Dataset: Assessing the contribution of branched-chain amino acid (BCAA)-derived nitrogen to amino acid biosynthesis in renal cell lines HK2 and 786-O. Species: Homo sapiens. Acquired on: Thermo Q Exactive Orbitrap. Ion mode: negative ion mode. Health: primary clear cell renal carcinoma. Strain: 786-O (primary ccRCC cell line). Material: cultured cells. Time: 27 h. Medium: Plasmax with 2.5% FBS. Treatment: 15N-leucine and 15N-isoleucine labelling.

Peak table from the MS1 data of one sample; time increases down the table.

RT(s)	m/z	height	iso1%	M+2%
835	94.993	2.3e5	-	-
835	249.025	1.6e5	-	-
835	504.929	8.9e4	-	-
836	482.961	5.2e5	25	7
836	76.970	2.2e5	-	-
838	84.009	6.6e5	-	-
839	313.931	3.0e5	-	-
840	121.029	7.2e5	10	-
840	85.029	2.7e5	-	-
842	96.960	8.7e5	-	-
842	579.027	5.8e5	30	8
842	78.959	5.4e5	-	-
842	138.019	4.1e5	-	-
842	146.046	3.6e5	-	-
842	118.942	2.2e5	-	-
842	76.970	2.2e5	-	-
842	224.915	2.0e5	-	-
842	158.944	2.0e5	-	-
842	183.082	1.4e5	-	-
842	194.902	1.4e5	-	-
842	135.971	1.2e5	-	-
843	235.953	4.9e5	-	-
843	94.993	2.5e5	-	-
843	101.024	1.9e5	-	-
844	367.256	2.2e5	15	-
847	123.902	7.1e5	-	-
848	84.009	7.0e5	-	-
848	125.900	2.8e5	-	-
848	146.046	2.0e5	-	-
848	78.919	1.9e5	-	-
848	136.891	1.8e5	-	-
849	138.019	4.4e5	-	-
850	94.993	2.6e5	-	-
852	121.029	6.7e5	-	-
853	143.107	1.0e6	-	-
853	123.902	6.2e5	-	-
853	196.910	1.3e5	-	-
854	80.917	2.4e5	-	-
854	96.978	1.9e5	-	-
856	84.009	6.2e5	-	-
856	154.947	5.1e5	-	-
856	131.082	3.3e5	-	-
857	93.001	2.3e5	-	-
858	129.092	5.1e5	-	-
858	95.980	3.2e5	-	-
861	84.009	6.6e5	-	-
861	131.082	4.6e5	6	-
863	146.966	5.3e5	-	-
865	138.019	4.6e5	-	-
865	94.993	3.2e5	-	-
865	481.977	1.6e5	-	-
866	143.107	1.0e6	-	-
869	84.009	6.6e5	-	-
869	107.934	2.7e5	-	-
869	96.960	1.8e5	-	-
869	118.918	1.2e5	-	-
872	138.019	4.3e5	-	-
874	123.902	4.3e5	-	-
874	78.959	3.4e5	-	-
874	78.919	1.9e5	-	-
874	125.900	1.5e5	-	-
874	258.891	1.1e5	-	-
875	121.029	6.6e5	-	-
875	209.009	3.3e5	12	-
875	99.926	1.3e5	-	-
876	143.107	1.0e6	-	-
876	94.993	3.3e5	-	-
879	99.926	1.4e5	-	-
880	321.059	4.1e5	14	-
880	338.988	2.0e5	-	-
880	125.900	1.4e5	-	-
880	303.047	1.1e5	-	-
881	302.051	5.9e5	10	-
881	78.959	3.2e5	-	-
881	342.044	1.0e5	-	-
883	133.014	1.9e5	-	-
883	280.873	1.0e5	-	-
883	270.888	8.7e4	-	-
884	192.911	5.2e5	-	-
884	123.902	5.0e5	-	-
884	138.019	4.6e5	-	-
884	117.928	4.6e5	-	-
884	196.903	4.2e5	-	-
884	273.883	3.1e5	-	-
884	114.934	2.4e5	-	-
884	80.917	2.4e5	-	-
884	96.978	2.4e5	-	-
884	99.926	1.4e5	-	-
884	118.927	1.0e5	-	-
885	101.024	1.8e5	-	-
885	125.900	1.5e5	-	-
885	274.880	1.5e5	-	-
885	346.845	1.1e5	-	-
888	105.936	6.2e5	-	-
888	94.993	3.4e5	-	-
888	80.965	1.7e5	-	-
889	121.029	6.6e5	-	-
889	80.917	2.2e5	-	-
889	76.970	2.2e5	-	-
890	157.123	8.9e5	-	-
890	164.035	1.9e5	-	-
893	99.926	1.4e5	-	-
894	138.019	4.8e5	-	-
894	76.970	2.1e5	-	-
896	112.937	2.6e5	-	-
896	143.915	2.6e5	-	-
896	101.024	1.8e5	-	-
897	96.977	2.4e5	-	-
900	95.980	3.3e5	-	-
900	93.001	2.2e5	-	-
900	78.919	1.9e5	-	-
901	133.014	1.4e5	-	-
904	138.019	4.7e5	-	-
904	94.993	3.9e5	-	-
904	80.917	2.3e5	-	-
904	196.976	1.0e5	-	-
905	96.977	2.5e5	-	-
906	99.926	1.3e5	-	-
906	521.983	1.0e5	20	-
909	84.009	7.0e5	-	-
909	121.029	6.4e5	-	-
909	105.936	6.3e5	-	-
909	95.980	3.1e5	-	-
909	125.900	1.6e5	-	-
910	80.917	2.3e5	-	-
910	281.150	1.2e5	-	-
911	76.970	2.2e5	-	-
911	101.024	1.8e5	-	-
913	105.936	6.8e5	-	-
913	123.902	4.4e5	-	-
913	174.954	2.2e5	-	-
913	238.127	1.3e5	-	-
914	145.098	1.0e6	7	-
914	154.947	5.8e5	-	-
914	129.092	5.3e5	-	-
914	232.924	3.8e5	-	-
914	173.957	3.2e5	-	-
914	125.900	1.6e5	-	-
914	99.926	1.5e5	-	-
918	95.980	3.2e5	-	-
918	78.959	2.5e5	-	-
918	103.999	2.4e5	-	-
919	94.993	4.3e5	-	-
920	121.029	6.3e5	-	-
920	80.917	2.3e5	-	-
920	125.900	1.7e5	-	-
923	115.003	9.9e4	-	-
924	157.123	9.0e5	-	-
926	143.107	1.0e6	-	-
926	105.936	6.9e5	-	-
926	154.947	5.0e5	-	-
927	84.009	6.8e5	-	-
927	123.902	4.9e5	-	-
927	78.919	2.0e5	-	-
927	101.024	1.7e5	-	-
931	105.936	6.3e5	-	-
931	94.993	4.7e5	-	-
931	125.900	1.5e5	-	-
932	117.928	2.8e5	-	-
936	78.919	1.8e5	-	-
936	219.186	9.2e4	-	-
937	117.928	2.6e5	-	-
937	173.104	1.9e5	-	-
937	118.918	1.0e5	-	-
939	80.917	2.1e5	-	-
942	125.900	1.4e5	-	-
944	115.040	2.2e5	-	-
945	105.936	6.7e5	-	-
945	123.902	4.6e5	-	-
945	78.919	2.0e5	-	-
946	157.123	8.5e5	-	-
946	117.928	2.6e5	-	-
946	96.960	1.2e5	-	-
948	225.004	5.0e5	10	-
948	80.917	2.3e5	-	-
948	78.959	1.8e5	-	-
949	125.900	1.3e5	-	-
951	121.029	6.2e5	-	-
951	138.019	4.5e5	-	-
951	93.001	2.2e5	-	-
953	123.902	4.6e5	-	-
954	105.936	6.5e5	-	-
954	94.993	5.4e5	-	-
954	95.980	3.2e5	-	-
957	117.928	2.7e5	-	-
957	78.959	1.7e5	-	-
958	144.975	5.1e5	2	-
958	107.934	3.6e5	-	-
958	80.917	2.5e5	-	-
959	105.936	7.5e5	-	-
959	123.902	5.2e5	-	-
960	156.943	6.4e5	-	-
960	125.900	1.8e5	-	-
963	95.980	3.1e5	-	-
963	117.928	2.4e5	-	-
963	93.001	2.2e5	-	-
968	143.107	1.0e6	-	-
968	121.029	6.3e5	-	-
968	142.917	1.8e5	-	-
968	99.926	1.3e5	-	-
